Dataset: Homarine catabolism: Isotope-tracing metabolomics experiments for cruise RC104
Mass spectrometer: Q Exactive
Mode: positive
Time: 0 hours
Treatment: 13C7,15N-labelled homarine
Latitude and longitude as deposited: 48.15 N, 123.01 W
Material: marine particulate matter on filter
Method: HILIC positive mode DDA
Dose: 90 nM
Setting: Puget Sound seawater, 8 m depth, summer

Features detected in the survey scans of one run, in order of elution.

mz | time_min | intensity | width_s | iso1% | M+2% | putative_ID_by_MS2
95.050 | 15.49 | 5.3e4 | 9 | - | - |
95.049 | 15.59 | 5.5e4 | 10 | - | - |
144.982 | 15.66 | 7.8e4 | 456 | - | - |
95.050 | 16.18 | 7.3e4 | 22 | - | - |
95.050 | 16.49 | 7.6e4 | 26 | - | - |
166.046 | 16.64 | 6.2e5 | 44 | - | - |
133.097 | 16.66 | 5.6e4 | 26 | - | - | C5H13N2O2+
95.050 | 16.80 | 6.4e4 | 13 | - | - |
166.046 | 16.95 | 6.2e5 | 50 | - | - |
95.050 | 16.97 | 7.4e4 | 16 | - | - |
95.050 | 17.37 | 7.7e4 | 11 | 9 | - |
195.974 | 17.37 | 5.2e4 | 120 | - | - |
84.012 | 17.56 | 5.5e4 | 238 | - | - |
95.050 | 17.59 | 7.4e4 | 10 | - | - |
95.050 | 17.71 | 8.0e4 | 21 | - | - |
166.046 | 17.78 | 6.2e5 | 23 | - | - |
95.050 | 18.13 | 8.4e4 | 18 | - | - |
182.031 | 18.28 | 1.2e5 | 303 | - | - |
195.974 | 18.28 | 5.5e4 | 57 | - | - |
166.046 | 18.40 | 6.4e5 | 60 | - | - |
122.006 | 18.90 | 1.7e5 | 304 | - | - |
100.076 | 18.90 | 9.7e4 | 160 | - | - |
95.050 | 19.06 | 9.4e4 | 43 | - | - |
166.046 | 19.28 | 6.1e5 | 18 | - | - |
95.050 | 19.30 | 1.1e5 | 14 | - | - |
175.119 | 19.49 | 1.3e5 | 42 | - | - | Arginine, C6H14N4O2 [M+H]+
166.046 | 19.63 | 6.0e5 | 36 | - | - |
95.050 | 19.68 | 1.1e5 | 15 | - | - |
195.974 | 19.73 | 5.5e4 | 77 | 13 | - |
95.050 | 20.21 | 1.2e5 | 42 | - | - |
166.046 | 20.85 | 6.5e5 | 136 | - | - |
195.974 | 20.90 | 5.4e4 | 97 | - | - |
95.050 | 21.00 | 1.3e5 | 46 | - | - |
84.064 | 21.00 | 5.9e4 | 161 | - | - |
88.076 | 21.30 | 1.2e5 | 449 | - | - |
339.264 | 21.57 | 6.8e4 | 469 | 28 | - |
149.023 | 21.90 | 1.7e5 | 36 | 10 | - |
391.284 | 21.90 | 1.6e5 | 8 | 26 | - |
237.987 | 21.97 | 7.9e4 | 476 | - | - |
84.012 | 21.97 | 5.7e4 | 202 | - | - |
95.044 | 22.09 | 1.6e5 | 57 | - | - |
195.974 | 22.09 | 5.4e4 | 85 | - | - |
119.040 | 22.40 | 5.5e4 | 43 | - | - |
95.050 | 22.54 | 1.7e5 | 84 | - | - |
143.039 | 22.89 | 1.7e5 | 251 | - | - |
241.019 | 22.99 | 5.4e4 | 442 | - | - |
140.021 | 23.01 | 1.0e5 | 549 | - | - |
119.040 | 23.01 | 8.3e4 | 31 | - | - |
313.000 | 23.06 | 2.3e5 | 397 | - | - |
391.284 | 23.06 | 2.0e5 | 6 | 27 | - |
284.988 | 23.08 | 5.9e4 | 92 | - | - |
225.020 | 23.11 | 1.4e5 | 446 | - | - |
239.021 | 23.15 | 1.4e5 | 440 | - | - |
314.997 | 23.15 | 7.6e4 | 127 | - | - |
391.284 | 23.18 | 2.4e5 | 5 | 26 | - |
240.022 | 23.18 | 6.1e4 | 56 | - | - |
139.018 | 23.20 | 2.4e6 | 556 | - | - |
199.041 | 23.20 | 1.7e5 | 218 | 5 | 27 |
142.054 | 23.20 | 1.4e5 | 314 | - | - |
95.050 | 23.22 | 3.2e5 | 35 | - | - |
95.044 | 23.22 | 2.0e5 | 41 | - | - |
167.047 | 23.22 | 1.3e5 | 174 | - | - |
197.008 | 23.27 | 3.7e5 | 520 | - | - |
123.040 | 23.29 | 1.2e7 | 549 | 13 | 15 |
259.147 | 23.29 | 8.4e5 | 46 | 12 | - |
181.031 | 23.29 | 7.1e5 | 511 | - | - |
182.024 | 23.29 | 1.9e5 | 550 | - | - |
318.112 | 23.29 | 1.6e5 | 34 | 15 | 18 |
182.077 | 23.29 | 1.4e5 | 149 | 8 | 19 |
216.095 | 23.29 | 6.5e4 | 63 | - | - |
141.051 | 23.31 | 3.4e6 | 545 | 13 | 1 |
166.046 | 23.31 | 1.0e6 | 83 | 6 | 14 |
183.028 | 23.31 | 1.9e5 | 501 | - | - |
182.031 | 23.31 | 1.7e5 | 218 | - | - |
100.076 | 23.31 | 1.1e5 | 261 | - | - |
151.035 | 23.31 | 5.2e4 | 81 | - | - |
157.028 | 23.34 | 1.2e5 | 207 | - | - |
314.000 | 23.34 | 6.2e4 | 79 | - | - |
184.057 | 23.36 | 6.8e4 | 72 | - | - |
269.010 | 23.38 | 8.2e4 | 263 | - | - |
240.998 | 23.38 | 6.4e4 | 74 | - | - |
140.004 | 23.38 | 6.4e4 | 46 | - | - |
124.044 | 23.40 | 4.8e5 | 548 | - | - |
119.040 | 23.40 | 8.0e4 | 19 | - | - |
125.020 | 23.40 | 6.8e4 | 56 | 16 | 18 |
125.044 | 23.42 | 9.1e4 | 405 | - | - |
140.997 | 23.44 | 1.1e5 | 78 | - | - |
231.983 | 23.44 | 1.1e5 | 481 | - | - |
155.982 | 23.49 | 3.3e5 | 73 | 14 | 15 |
84.012 | 23.49 | 1.2e5 | 78 | - | - |
95.050 | 23.51 | 6.4e5 | 17 | - | - |
124.038 | 23.51 | 8.3e4 | 94 | - | - |
143.048 | 23.54 | 4.9e5 | 544 | - | - |
391.284 | 23.54 | 2.4e5 | 8 | 26 | - |
140.004 | 23.54 | 6.4e4 | 25 | - | - |
419.315 | 23.54 | 5.7e4 | 10 | - | - |
88.076 | 23.58 | 1.4e5 | 133 | - | - |
328.977 | 23.58 | 5.5e4 | 104 | - | - |
83.015 | 23.60 | 1.0e5 | 78 | - | - |
158.015 | 23.65 | 1.7e5 | 58 | - | - |
182.077 | 23.65 | 1.3e5 | 36 | - | - |
173.992 | 23.65 | 7.4e4 | 69 | - | - |
97.992 | 23.67 | 1.9e6 | 549 | - | - |
120.033 | 23.67 | 5.7e4 | 41 | - | - |
159.061 | 23.67 | 5.2e4 | 51 | - | - |
95.050 | 23.69 | 7.3e5 | 12 | - | - |
102.022 | 23.69 | 2.7e5 | 62 | - | - |
391.284 | 23.69 | 1.8e5 | 5 | 23 | - |
120.024 | 23.69 | 7.0e4 | 71 | - | - |
82.014 | 23.72 | 6.7e5 | 77 | - | - |
132.966 | 23.72 | 8.3e4 | 39 | - | - |
101.025 | 23.74 | 2.4e5 | 62 | 6 | 4 |
118.035 | 23.76 | 3.6e5 | 61 | 14 | - |
143.030 | 23.76 | 1.7e5 | 62 | - | - |
116.002 | 23.78 | 2.7e5 | 78 | - | - |
100.025 | 23.80 | 1.8e6 | 66 | - | - |
95.050 | 23.85 | 7.4e5 | 8 | - | - |
119.040 | 23.85 | 8.9e4 | 12 | - | - |
219.989 | 23.85 | 5.3e4 | 24 | - | - |
154.948 | 23.85 | 5.1e4 | 26 | - | - |
195.974 | 23.87 | 6.6e4 | 51 | - | - |
120.972 | 23.92 | 7.0e5 | 7 | - | - |
83.038 | 23.94 | 5.7e4 | 22 | - | - |
220.919 | 24.01 | 6.9e4 | 25 | - | - |
137.984 | 24.03 | 3.7e5 | 31 | - | - |
96.958 | 24.03 | 3.4e5 | 33 | - | - |
123.007 | 24.03 | 2.0e5 | 32 | 5 | - |
140.017 | 24.03 | 1.1e5 | 11 | - | - |
122.006 | 24.06 | 1.7e6 | 33 | 2 | 1 |
98.991 | 24.06 | 7.1e4 | 29 | - | - |
80.980 | 24.06 | 6.5e4 | 25 | - | - |
163.033 | 24.08 | 1.9e5 | 36 | 14 | - |
260.912 | 24.08 | 6.4e4 | 28 | - | - |
203.955 | 24.09 | 2.1e5 | 32 | - | - |
284.927 | 24.12 | 1.1e5 | 29 | 28 | - |
74.061 | 24.14 | 5.6e5 | 13 | - | - |
136.950 | 24.14 | 2.7e5 | 41 | - | - |
122.970 | 24.14 | 2.7e5 | 41 | - | - |
161.999 | 24.14 | 1.7e5 | 35 | 16 | - |
140.017 | 24.14 | 1.1e5 | 22 | 15 | - |
165.012 | 24.14 | 9.9e4 | 28 | 18 | 18 |
244.934 | 24.14 | 8.5e4 | 26 | 27 | 29 |
180.964 | 24.14 | 8.3e4 | 19 | - | - |
140.971 | 24.14 | 7.6e4 | 38 | - | - |
97.076 | 24.14 | 6.0e4 | 33 | - | - |
124.004 | 24.16 | 2.3e5 | 33 | - | - |
163.978 | 24.16 | 6.2e4 | 33 | - | - |
350.898 | 24.18 | 6.0e4 | 33 | - | - |
94.547 | 24.23 | 1.3e5 | 463 | - | - |
129.333 | 24.23 | 9.3e4 | 10 | - | - |
180.940 | 24.27 | 6.2e4 | 42 | - | - |
95.050 | 24.28 | 9.9e5 | 25 | - | - |
242.914 | 24.28 | 8.2e4 | 28 | - | - |
416.870 | 24.30 | 5.9e4 | 32 | - | - |
189.957 | 24.31 | 7.1e4 | 33 | - | - |
187.978 | 24.33 | 1.1e5 | 30 | - | - |
124.087 | 24.33 | 8.7e4 | 42 | - | - |
61.048 | 24.38 | 9.9e4 | 30 | - | - |
466.849 | 24.38 | 5.8e4 | 5 | - | - |
99.531 | 24.39 | 1.0e5 | 27 | - | - |
89.071 | 24.39 | 5.8e4 | 6 | - | - |
374.883 | 24.39 | 5.1e4 | 16 | - | - |
588.870 | 24.41 | 6.6e4 | 26 | - | - |
396.865 | 24.41 | 6.5e4 | 33 | - | - |
188.948 | 24.41 | 6.0e4 | 24 | - | - |
86.084 | 24.43 | 9.3e4 | 11 | - | - |
266.929 | 24.43 | 5.2e4 | 26 | - | - |
128.980 | 24.44 | 1.3e5 | 17 | - | - |
102.092 | 24.44 | 6.2e4 | 29 | - | - |
564.830 | 24.44 | 5.2e4 | 13 | - | - |
140.082 | 24.45 | 7.6e4 | 26 | - | - |
103.087 | 24.47 | 4.3e5 | 7 | - | - |
119.082 | 24.47 | 3.0e5 | 8 | - | - |
101.071 | 24.47 | 2.6e5 | 7 | - | - |
126.103 | 24.47 | 1.4e5 | 7 | - | - |
336.898 | 24.47 | 6.5e4 | 32 | - | - |
538.876 | 24.47 | 5.7e4 | 8 | - | - |
488.830 | 24.47 | 5.3e4 | 12 | - | - |
95.050 | 24.49 | 1.1e6 | 21 | - | - |
129.333 | 24.49 | 2.2e5 | 13 | - | - |
402.862 | 24.49 | 7.8e4 | 5 | - | - |
215.086 | 24.50 | 6.9e4 | 46 | - | - |
508.835 | 24.50 | 6.0e4 | 16 | - | - |
488.842 | 24.50 | 5.1e4 | 15 | - | - |
128.817 | 24.52 | 8.4e4 | 28 | - | - |
128.927 | 24.53 | 1.5e5 | 12 | - | - |
129.089 | 24.53 | 8.0e4 | 24 | - | - |
128.937 | 24.53 | 7.0e4 | 7 | - | - |
484.895 | 24.53 | 6.2e4 | 30 | - | - |
103.087 | 24.55 | 3.9e5 | 4 | - | - |
94.547 | 24.55 | 1.2e5 | 8 | - | - |
245.095 | 24.55 | 6.3e4 | 99 | - | - |
604.848 | 24.55 | 5.2e4 | 25 | - | - |
215.089 | 24.56 | 1.1e5 | 85 | - | - |
128.970 | 24.56 | 6.4e4 | 21 | - | - |
232.119 | 24.58 | 3.2e5 | 94 | - | - |
128.926 | 24.58 | 1.6e5 | 17 | - | - |
477.840 | 24.58 | 1.1e5 | 26 | - | - |
129.030 | 24.58 | 8.8e4 | 21 | - | - |
372.893 | 24.58 | 7.3e4 | 34 | - | - |
